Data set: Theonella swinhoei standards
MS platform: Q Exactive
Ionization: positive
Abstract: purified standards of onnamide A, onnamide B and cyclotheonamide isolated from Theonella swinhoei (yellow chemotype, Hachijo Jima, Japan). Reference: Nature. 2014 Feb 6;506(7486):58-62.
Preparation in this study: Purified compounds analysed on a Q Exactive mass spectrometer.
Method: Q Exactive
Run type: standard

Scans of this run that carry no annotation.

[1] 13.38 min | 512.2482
      m/z intensité
 181.0855     1.000
 198.1119     0.295
 135.0801     0.177
 284.1485     0.162
 182.0894     0.133
 163.0749     0.110
 153.0906     0.094
 180.1013     0.084
 125.0958     0.079
 199.1156     0.064
 252.1216     0.057
 107.0855     0.054
 155.1063     0.031
 167.0699     0.029
  83.0859     0.028
 285.1511     0.027
 192.1020     0.026
 270.1330     0.026
 109.1015     0.024
 302.1627     0.022
 109.0644     0.021
 139.0753     0.021
  95.0859     0.020

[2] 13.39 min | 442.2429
      m/z intensité
 181.0854     1.000
 198.1116     0.183
 135.0806     0.119
 182.0891     0.115
 200.1277     0.091
 153.0903     0.068
 182.1167     0.053
 125.0961     0.048
 107.0854     0.029
 214.1425     0.023
  99.0806     0.021
 163.0747     0.021

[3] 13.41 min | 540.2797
      m/z intensité
 181.0856     1.000
 198.1119     0.243
 135.0802     0.112
 182.0897     0.084
 153.0911     0.083
 125.0959     0.059
 298.1642     0.041
 107.0855     0.041
 280.1536     0.041
 180.1015     0.041
 163.0745     0.040
 104.1068     0.038

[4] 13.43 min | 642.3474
      m/z intensité
 181.0854     1.000
 198.1119     0.295
 135.0802     0.208
 182.0889     0.118
 153.0906     0.101
 125.0960     0.097
 107.0856     0.053
 163.0751     0.051
 199.1156     0.042
 375.2368     0.025
 334.1645     0.025

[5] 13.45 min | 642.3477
      m/z intensité
 181.0855     1.000
 198.1120     0.273
 135.0801     0.161
 182.0890     0.104
 153.0909     0.103
 125.0957     0.073
 163.0746     0.068
 107.0856     0.059
 199.1158     0.048
 334.1634     0.033
 139.0751     0.028

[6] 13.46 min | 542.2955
      m/z intensité
 181.0854     1.000
 198.1120     0.262
 135.0804     0.106
 282.1693     0.104
 182.0888     0.096
 300.1803     0.058
 153.0907     0.053
 125.0959     0.043
 107.0856     0.040
 163.0747     0.037
 199.1149     0.033
 264.1590     0.031
 139.0754     0.030

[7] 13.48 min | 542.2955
      m/z intensité
 181.0855     1.000
 198.1120     0.247
 182.0891     0.116
 135.0802     0.113
 153.0901     0.078
 282.1700     0.078
 300.1793     0.057
 107.0855     0.048
 125.0960     0.042
 163.0749     0.024

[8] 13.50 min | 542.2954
      m/z intensité
 181.0855     1.000
 198.1119     0.278
 282.1688     0.109
 182.0888     0.107
 135.0800     0.105
 153.0905     0.078
 125.0958     0.066
 300.1790     0.060
 199.1152     0.029
 264.1593     0.028
  95.0863     0.026
 163.0746     0.025
 139.0747     0.025

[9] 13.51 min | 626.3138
      m/z intensité
 367.1718     1.000
 594.2870     0.971
 440.1875     0.858
 181.0852     0.654
 576.2762     0.500
 562.2610     0.484
 595.2887     0.406
 349.1603     0.283
 422.1777     0.270
 198.1117     0.228
 397.1810     0.194
 441.1896     0.184
 577.2817     0.178
 368.1766     0.162
 365.1547     0.155
 563.2650     0.146
 135.0804     0.089
 408.1610     0.088
 438.1701     0.081
 153.0903     0.079
 335.1449     0.077
 423.1822     0.050
 366.1907     0.050
 396.1985     0.047
 182.0883     0.045
 286.2118     0.037
  52.9482     0.035

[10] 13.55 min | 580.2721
      m/z intensité
 548.2457     1.000
 394.1459     0.789
 321.1292     0.777
 368.1678     0.546
 549.2482     0.365
 181.0853     0.270
 338.1559     0.236
 518.2335     0.166
 320.1461     0.151
 395.1482     0.146
 351.1402     0.134
 369.1707     0.109
 322.1310     0.054
 519.2391     0.044
 135.0806     0.040
 198.1118     0.038
 550.2530     0.033
 352.1394     0.029
 348.1425     0.026
 216.0821     0.024
 163.0745     0.023
 100.9218     0.020

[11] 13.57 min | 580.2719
      m/z intensité
 548.2451     1.000
 394.1457     0.896
 321.1297     0.595
 368.1670     0.509
 549.2480     0.318
 181.0852     0.189
 338.1561     0.184
 351.1417     0.166
 320.1451     0.136
 518.2328     0.125
 322.1309     0.097
 369.1671     0.056
 396.1582     0.046
 395.1490     0.044
 107.0861     0.039
 127.9090     0.030
  60.9891     0.025

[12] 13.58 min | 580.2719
      m/z intensité
 548.2451     1.000
 394.1463     0.828
 321.1299     0.620
 368.1674     0.597
 549.2477     0.353
 338.1566     0.250
 181.0852     0.211
 518.2369     0.181
 395.1492     0.093
 320.1462     0.092
 351.1412     0.079
 293.1342     0.052
 207.0967     0.050
 103.8797     0.048
 440.1350     0.047
 198.1122     0.046
 305.1704     0.045
 119.0233     0.045
 103.8874     0.045
 180.1802     0.044
 230.1773     0.043
 299.1328     0.042
  66.9576     0.035
